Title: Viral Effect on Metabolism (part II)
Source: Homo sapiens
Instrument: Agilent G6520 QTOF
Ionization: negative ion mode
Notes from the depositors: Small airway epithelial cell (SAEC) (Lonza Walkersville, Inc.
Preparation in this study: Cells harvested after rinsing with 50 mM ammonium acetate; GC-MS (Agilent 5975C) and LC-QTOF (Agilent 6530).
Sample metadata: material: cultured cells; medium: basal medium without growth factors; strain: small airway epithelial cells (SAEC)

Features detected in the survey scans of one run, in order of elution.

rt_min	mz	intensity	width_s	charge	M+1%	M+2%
1.35	369.100	7.6e2	11	-	-	-
1.36	258.921	1.3e3	54	-	-	-
1.36	165.021	1.1e3	55	-	-	-
1.38	341.028	1.1e3	28	-	-	-
1.38	185.154	8.6e2	78	-	-	-
1.40	480.969	1.1e3	68	-	-	-
1.41	234.046	1.3e3	13	-	-	-
1.41	186.972	8.8e2	11	-	-	-
1.41	352.859	8.2e2	7	-	-	-
1.41	212.073	8.0e2	26	-	-	-
1.43	194.984	8.6e2	15	-	-	-
1.46	210.927	1.3e3	31	-	-	-
1.46	327.014	1.2e3	19	-	-	-
1.48	269.245	9.9e2	8	-	-	-
1.51	606.000	1.3e3	7	-	-	-
1.51	447.269	9.1e2	48	-	-	-
1.51	263.102	8.3e2	8	-	-	-
1.51	152.036	7.8e2	37	-	-	-
1.53	94.980	7.4e2	5	-	-	-
1.55	156.947	8.8e2	6	-	-	-
1.55	366.052	8.0e2	14	-	-	-
1.56	261.058	1.6e3	77	-	-	-
1.56	265.031	8.2e2	9	-	-	-
1.58	234.997	8.3e2	16	-	-	-
1.60	599.524	1.5e3	9	1	37	-
1.60	248.053	1.2e3	10	-	-	-
1.60	580.965	9.5e2	11	-	-	-
1.60	585.335	9.4e2	10	-	-	-
1.60	626.543	8.8e2	8	-	-	-
1.60	1016.987	8.6e2	64	-	-	-
1.60	571.495	7.7e2	9	-	-	-
1.61	563.551	1.3e3	7	1	42	-
1.61	623.573	9.2e2	8	1	55	-
1.61	627.555	8.7e2	8	-	-	-
1.61	535.519	7.9e2	5	-	-	-
1.63	367.345	1.4e3	6	-	-	-
1.63	694.956	1.3e3	52	-	-	-
1.63	354.853	9.6e2	41	-	-	-
1.63	691.975	7.4e2	19	-	-	-
1.65	402.313	1.1e3	5	-	-	-
1.65	350.307	9.9e2	4	-	-	-
1.65	205.160	8.3e2	19	-	-	-
1.65	417.314	7.8e2	4	-	-	-
1.66	265.147	1.4e3	24	-	-	-
1.66	308.293	1.4e3	6	-	-	-
1.66	158.127	9.2e2	10	-	-	-
1.66	386.815	7.7e2	8	-	-	-
1.66	198.959	7.6e2	8	-	-	-
1.68	138.020	1.1e3	71	-	-	-
1.70	312.985	7.4e2	15	-	-	-
1.71	234.049	1.2e3	25	-	-	-
1.71	588.339	9.9e2	11	-	-	-
1.73	757.429	1.6e3	8	-	-	-
1.73	361.189	1.6e3	9	-	-	-
1.73	621.352	1.5e3	3	-	-	-
1.73	773.468	1.4e3	6	-	-	-
1.73	623.360	1.4e3	7	-	-	-
1.73	428.263	1.3e3	11	-	-	-
1.73	622.345	1.1e3	4	-	-	-
1.73	606.347	1.1e3	7	-	-	-
1.73	548.284	1.1e3	5	-	-	-
1.73	688.388	1.1e3	9	-	-	-
1.73	765.425	1.1e3	5	-	-	-
1.73	785.414	1.0e3	9	-	-	-
1.73	521.299	1.0e3	9	-	-	-
1.73	375.197	1.0e3	8	-	-	-
1.73	809.450	9.8e2	5	-	-	-
1.73	458.254	9.7e2	11	-	-	-
1.73	784.441	8.8e2	5	-	-	-
1.73	759.403	8.3e2	8	-	-	-
1.73	643.355	8.2e2	7	-	-	-
1.73	740.406	7.8e2	6	-	-	-
1.75	462.272	1.6e3	10	-	-	-
1.75	486.251	1.6e3	13	-	-	-
1.75	500.263	1.5e3	10	-	-	-
1.75	377.187	1.4e3	12	-	-	-
1.75	531.286	1.4e3	9	-	-	-
1.75	390.132	1.3e3	9	-	-	-
1.75	775.429	1.2e3	14	-	-	-
1.75	423.094	1.2e3	11	-	-	-
1.75	369.102	1.1e3	7	-	-	-
1.75	527.278	1.1e3	11	-	-	-
1.75	505.278	1.1e3	18	-	-	-
1.75	350.110	1.1e3	14	-	-	-
1.75	393.158	1.1e3	7	-	-	-
1.75	528.274	1.0e3	7	-	-	-
1.75	287.101	9.9e2	84	-	-	-
1.75	629.356	9.1e2	17	-	-	-
1.75	306.153	8.6e2	8	-	-	-
1.75	573.298	8.3e2	4	-	-	-
1.75	557.307	8.3e2	10	-	-	-
1.75	671.360	8.2e2	8	-	-	-
1.75	707.372	7.9e2	12	-	-	-
1.75	276.102	7.9e2	12	-	-	-
1.75	677.360	7.8e2	15	-	-	-
1.76	132.997	1.6e3	43	-	-	-
1.76	180.994	1.5e3	38	-	-	-
1.76	647.363	1.5e3	8	-	-	-
1.76	556.321	1.3e3	10	-	-	-
1.76	456.264	1.2e3	9	-	-	-
1.76	464.283	1.1e3	7	-	-	-
1.76	431.266	1.0e3	6	-	-	-
1.76	286.048	1.0e3	9	-	-	-
1.76	811.425	1.0e3	6	-	-	-
1.76	405.218	1.0e3	8	-	-	-
1.76	638.347	9.4e2	5	-	-	-
1.76	383.118	9.3e2	10	-	-	-
1.76	648.343	9.2e2	9	-	-	-
1.76	669.366	8.6e2	4	-	-	-
1.76	372.121	8.5e2	10	-	-	-
1.76	415.166	8.1e2	7	-	-	-
1.76	667.355	7.7e2	6	-	-	-
1.78	257.047	1.7e3	13	-	-	-
1.78	262.074	1.6e3	28	-	-	-
1.78	636.359	1.4e3	16	-	-	-
1.78	415.268	1.3e3	16	-	-	-
1.78	194.058	1.2e3	16	-	-	-
1.78	603.348	1.2e3	17	-	-	-
1.78	538.323	1.1e3	13	-	-	-
1.78	455.119	1.0e3	11	-	-	-
1.78	542.291	9.8e2	5	-	-	-
1.78	254.021	9.7e2	9	-	-	-
1.78	235.111	9.4e2	14	-	-	-
1.78	558.311	8.5e2	9	-	-	-
1.78	358.152	8.4e2	12	-	-	-
1.78	680.368	8.2e2	8	-	-	-
1.80	689.364	1.5e3	11	-	-	-
1.80	565.329	1.5e3	16	-	-	-
1.80	494.292	1.5e3	8	-	-	-
1.80	691.352	1.5e3	10	1	55	-
1.80	662.370	1.4e3	13	-	-	-
1.80	330.986	1.4e3	15	-	-	-
1.80	450.305	1.4e3	17	-	-	-
1.80	196.995	1.3e3	18	-	-	-
1.80	347.087	1.3e3	13	-	-	-
1.80	430.248	1.2e3	23	-	-	-
1.80	441.103	1.2e3	7	-	-	-
1.80	544.296	1.2e3	9	-	-	-
1.80	341.031	1.1e3	26	-	-	-
1.80	422.109	1.1e3	7	-	-	-
1.80	423.275	1.1e3	7	-	-	-
1.80	271.017	1.0e3	7	-	-	-
1.80	519.282	1.0e3	16	-	-	-
1.80	312.988	1.0e3	12	-	-	-
1.80	539.319	1.0e3	14	-	-	-
1.80	468.249	9.5e2	10	-	-	-
1.80	456.258	8.6e2	14	-	-	-
1.80	329.092	7.5e2	7	-	-	-
1.80	626.382	7.4e2	8	-	-	-
1.81	690.354	1.6e3	15	-	-	-
1.81	499.280	1.5e3	9	-	-	-
1.81	566.307	1.3e3	7	-	-	-
1.81	530.292	1.3e3	7	-	-	-
1.81	419.236	1.2e3	11	-	-	-
1.81	620.313	1.2e3	5	-	-	-
1.81	627.362	9.9e2	6	-	-	-
1.81	469.266	9.7e2	9	-	-	-
1.81	318.260	9.2e2	10	-	-	-
1.81	496.274	8.3e2	9	-	-	-
1.83	317.091	1.3e3	12	-	-	-
1.83	540.306	1.2e3	9	-	-	-
1.83	276.050	1.2e3	15	-	-	-
1.83	541.288	9.6e2	9	-	-	-
1.83	681.356	9.4e2	13	-	-	-
1.83	201.026	7.7e2	13	-	-	-
1.85	180.991	1.6e3	7	-	-	-
1.85	134.973	9.1e2	39	-	-	-
1.85	1062.020	7.9e2	19	-	-	-
1.85	220.887	7.9e2	9	-	-	-
1.86	176.982	1.6e3	18	-	-	-
1.86	450.299	1.3e3	16	-	-	-
1.90	637.343	1.5e3	10	-	-	-
1.90	540.316	1.4e3	6	-	-	-
1.90	530.306	1.0e3	9	-	-	-
1.90	404.228	9.2e2	8	-	-	-
1.90	195.035	8.9e2	19	-	-	-
1.90	620.304	8.7e2	10	-	-	-
1.91	462.283	1.4e3	6	-	-	-
1.91	364.237	1.3e3	15	-	-	-
1.91	624.405	1.2e3	12	-	-	-
1.91	174.957	1.2e3	18	-	-	-
1.91	649.347	1.1e3	16	-	-	-
1.91	415.276	9.4e2	11	-	-	-
1.91	532.312	8.9e2	7	-	-	-
1.91	225.061	7.8e2	8	-	-	-
1.91	557.326	7.8e2	7	-	-	-
1.91	469.252	7.5e2	11	-	-	-
1.93	347.212	1.6e3	21	-	-	-
1.93	477.325	1.4e3	10	-	-	-
1.93	502.347	1.3e3	14	-	-	-
1.93	565.318	1.2e3	14	-	-	-
1.93	541.305	8.8e2	4	-	-	-
1.93	178.985	7.9e2	18	-	-	-
1.93	655.408	7.8e2	13	-	-	-
1.95	460.307	1.7e3	12	-	-	-
1.95	511.311	1.6e3	16	-	-	-
1.95	420.266	1.4e3	5	-	-	-
1.95	406.251	1.2e3	11	-	-	-
1.95	501.284	1.2e3	11	-	-	-
1.95	436.279	1.1e3	15	-	-	-
1.95	584.334	1.1e3	18	-	-	-
1.95	495.279	1.0e3	5	-	-	-
1.95	392.242	9.5e2	12	-	-	-
1.95	638.335	8.7e2	13	-	-	-
1.95	623.339	7.7e2	13	-	-	-
1.96	592.585	1.7e3	12	-	-	-
1.96	595.538	1.4e3	10	-	-	-
1.96	223.025	1.4e3	9	-	-	-
1.96	485.275	9.1e2	13	-	-	-
1.96	601.344	8.0e2	10	-	-	-
1.98	352.321	1.4e3	25	-	-	-
1.98	428.345	1.4e3	16	-	-	-
1.98	404.301	1.3e3	23	-	-	-
1.98	651.603	1.1e3	12	-	-	-
1.98	595.543	1.1e3	15	1	56	-
1.98	255.091	8.8e2	14	-	-	-
1.98	174.954	8.4e2	9	-	-	-
1.98	214.145	7.8e2	15	-	-	-
2.00	337.230	1.2e3	15	-	-	-
2.00	598.514	1.1e3	13	-	-	-
2.00	915.597	9.0e2	14	-	-	-
2.00	339.031	8.8e2	5	-	-	-
2.00	318.147	8.5e2	9	-	-	-
2.00	780.021	7.5e2	10	-	-	-
2.00	226.180	7.5e2	6	-	-	-
2.01	377.086	1.4e3	13	-	-	-
2.01	223.132	1.4e3	14	-	-	-
2.01	563.345	1.3e3	25	-	-	-
2.01	253.028	1.2e3	10	-	-	-
2.01	602.527	1.1e3	10	-	-	-
2.01	654.581	1.0e3	16	-	-	-
2.01	564.348	8.4e2	15	-	-	-
2.03	348.322	1.6e3	13	-	-	-
2.03	368.327	1.6e3	17	-	-	-
2.03	299.114	8.5e2	16	-	-	-
2.05	267.106	1.6e3	19	-	-	-
2.05	310.307	1.1e3	11	-	-	-
2.05	412.337	8.0e2	11	-	-	-
2.05	211.048	7.8e2	7	-	-	-
2.05	908.055	7.5e2	36	-	-	-
2.06	310.310	1.3e3	11	-	-	-
2.06	388.816	1.2e3	67	-	-	-
2.06	175.163	1.2e3	7	-	-	-
2.06	339.333	1.0e3	11	-	-	-
2.06	337.494	9.3e2	7	-	-	-
2.06	365.354	7.6e2	11	-	-	-
2.08	386.817	1.3e3	20	-	-	-
2.08	352.856	1.2e3	26	-	-	-
2.08	75.009	1.1e3	10	-	-	-
2.08	130.989	1.0e3	8	-	-	-
2.08	438.952	9.6e2	9	-	-	-
2.08	239.065	8.2e2	15	-	-	-
2.08	356.851	7.4e2	20	-	-	-
2.10	548.926	1.5e3	9	-	-	-
2.10	479.009	1.3e3	13	-	-	-
2.10	223.026	1.2e3	27	-	-	-
2.10	150.989	1.1e3	20	-	-	-
2.10	546.928	1.1e3	14	-	-	-
2.10	544.945	9.5e2	9	-	-	-
2.10	223.080	9.3e2	7	-	-	-
2.10	299.119	7.9e2	10	-	-	-
2.10	152.035	7.7e2	15	-	-	-
2.11	438.948	1.4e3	11	-	-	-
2.11	546.935	1.3e3	18	-	-	-
2.11	481.001	1.1e3	8	-	-	-
2.11	472.908	9.6e2	10	-	-	-
2.13	516.962	1.1e3	11	-	-	-
2.13	470.912	9.1e2	9	-	-	-
2.13	225.069	8.7e2	8	-	-	-
2.13	550.924	8.5e2	17	-	-	-
2.13	528.973	8.4e2	8	-	-	-
2.15	496.966	1.4e3	7	-	-	-
2.15	212.073	1.4e3	6	-	-	-
2.15	464.996	1.3e3	15	-	-	-
2.15	560.945	8.6e2	8	-	-	-
2.15	530.945	8.3e2	8	-	-	-
2.15	350.856	7.8e2	9	-	-	-
2.15	466.996	7.7e2	10	-	-	-
2.15	477.019	7.6e2	10	-	-	-
2.16	436.952	1.4e3	14	-	-	-
2.16	90.986	1.3e3	18	-	-	-
2.16	135.048	1.2e3	31	-	-	-
2.16	532.925	1.1e3	11	-	-	-
2.16	502.949	9.2e2	22	-	-	-
2.16	434.952	7.9e2	13	-	-	-
2.18	419.235	1.1e3	18	-	-	-
2.18	261.122	8.0e2	8	-	-	-
2.18	94.981	7.8e2	60	-	-	-
2.18	536.909	7.6e2	22	-	-	-
2.20	98.952	1.7e3	29	-	-	-
2.20	263.041	1.6e3	5	-	-	-
2.20	262.074	1.3e3	19	-	-	-
2.20	376.967	1.1e3	17	-	-	-
2.20	354.985	1.0e3	19	-	-	-
2.20	244.907	9.9e2	6	-	-	-
2.20	447.268	9.0e2	10	-	-	-
2.20	350.863	8.4e2	9	-	-	-
2.20	192.069	8.1e2	28	-	-	-
2.20	220.887	7.9e2	18	-	-	-
2.21	312.989	1.6e3	5	-	-	-
2.21	275.103	1.5e3	6	-	-	-
2.21	235.000	1.5e3	21	-	-	-
2.21	265.026	1.4e3	50	-	-	-
2.21	248.059	1.4e3	19	-	-	-
2.21	187.974	1.2e3	16	-	-	-
2.21	325.031	1.2e3	13	-	-	-
2.21	324.290	1.1e3	23	-	-	-
2.21	258.922	9.0e2	8	-	-	-
2.21	272.998	8.6e2	8	-	-	-
2.21	430.980	8.6e2	9	-	-	-
2.21	474.927	8.6e2	6	-	-	-
2.21	287.046	7.9e2	16	-	-	-
2.21	470.255	7.7e2	9	-	-	-
2.23	205.052	1.6e3	18	-	-	-
2.23	292.988	1.5e3	12	-	-	-
2.23	347.011	1.3e3	57	-	-	-
2.23	345.007	1.3e3	18	-	-	-
2.23	220.065	1.2e3	18	-	-	-
2.23	195.031	1.1e3	11	-	-	-
2.23	294.899	1.0e3	5	-	-	-
2.23	299.060	9.9e2	9	-	-	-
2.23	254.024	9.8e2	9	-	-	-
2.23	137.937	9.6e2	16	-	-	-
2.23	548.921	9.3e2	8	-	-	-
2.23	462.992	9.2e2	5	-	-	-
2.23	360.992	8.4e2	12	-	-	-
2.23	157.031	8.3e2	10	-	-	-
2.23	198.909	7.6e2	11	-	-	-
2.23	332.998	7.5e2	21	-	-	-
2.25	176.929	1.7e3	22	-	-	-
2.25	267.035	1.6e3	4	-	-	-
2.25	368.323	1.3e3	9	-	-	-
2.25	60.994	1.3e3	28	-	-	-
2.25	192.903	1.2e3	35	-	-	-
2.25	292.993	1.2e3	6	-	-	-
2.25	145.036	1.2e3	10	-	-	-
2.25	534.913	1.1e3	25	-	-	-
2.25	496.955	1.0e3	12	-	-	-
2.25	391.088	1.0e3	8	-	-	-
2.25	532.916	8.2e2	10	-	-	-
2.26	116.998	1.6e3	8	-	-	-
2.26	132.996	1.3e3	21	-	-	-
2.26	502.942	1.2e3	14	-	-	-
2.26	291.100	1.2e3	12	-	-	-
2.26	1031.975	9.6e2	11	-	-	-
2.26	129.055	8.9e2	18	-	-	-
2.28	263.046	1.6e3	7	-	-	-
2.28	254.906	1.5e3	17	-	-	-
2.28	277.011	1.2e3	8	-	-	-
2.28	270.882	1.0e3	11	-	-	-
2.28	311.021	9.8e2	10	-	-	-
2.28	200.986	9.1e2	13	-	-	-
2.28	178.983	8.5e2	17	-	-	-
2.30	274.998	9.1e2	14	-	-	-
2.30	150.068	8.0e2	14	-	-	-
2.30	263.101	7.5e2	11	-	-	-
2.31	855.981	1.0e3	15	-	-	-
2.31	716.979	8.8e2	12	-	-	-
2.31	334.141	8.3e2	20	-	-	-
2.31	474.939	8.3e2	7	-	-	-
2.33	706.995	1.3e3	61	-	-	-
2.33	323.216	1.1e3	31	-	-	-
2.33	868.006	1.0e3	18	-	-	-
2.35	231.017	1.6e3	6	-	-	-
2.35	352.855	1.5e3	23	-	-	-
2.35	391.082	1.2e3	13	-	-	-
2.35	213.185	1.2e3	26	-	-	-
2.35	312.171	9.2e2	18	-	-	-
2.36	348.981	9.9e2	17	-	-	-
2.36	155.062	9.9e2	18	-	-	-
2.36	1022.060	9.4e2	18	-	-	-
2.36	593.975	8.7e2	10	-	-	-
2.36	270.879	8.6e2	17	-	-	-
2.38	783.004	1.6e3	17	-	-	-
2.38	994.030	1.5e3	17	-	-	-
2.38	330.989	1.5e3	12	-	-	-
2.38	365.110	1.3e3	16	-	-	-
2.38	217.005	9.9e2	11	-	-	-
2.38	807.989	9.8e2	29	-	-	-
2.38	297.226	9.7e2	10	-	-	-
2.38	827.985	9.5e2	17	-	-	-
2.38	254.021	9.2e2	9	-	-	-
2.38	327.002	8.8e2	4	-	-	-
2.38	356.332	7.9e2	10	-	-	-
2.38	221.027	7.8e2	14	-	-	-
2.38	1078.123	7.7e2	13	-	-	-
2.40	390.967	1.6e3	10	-	-	-
2.40	727.994	1.5e3	15	-	-	-
2.40	1031.982	1.5e3	17	1	79	-
2.40	693.970	1.4e3	14	-	-	-
2.40	354.854	1.3e3	55	-	-	-
2.40	691.975	1.2e3	23	-	-	-
2.40	1036.053	1.2e3	10	-	-	-
2.40	293.178	1.1e3	12	-	-	-
2.40	292.984	1.1e3	8	-	-	-
2.40	896.017	1.0e3	21	-	-	-
2.40	767.014	9.0e2	14	-	-	-
2.40	370.870	8.3e2	9	-	-	-
2.40	211.132	7.6e2	10	-	-	-
2.41	267.231	1.5e3	17	-	-	-
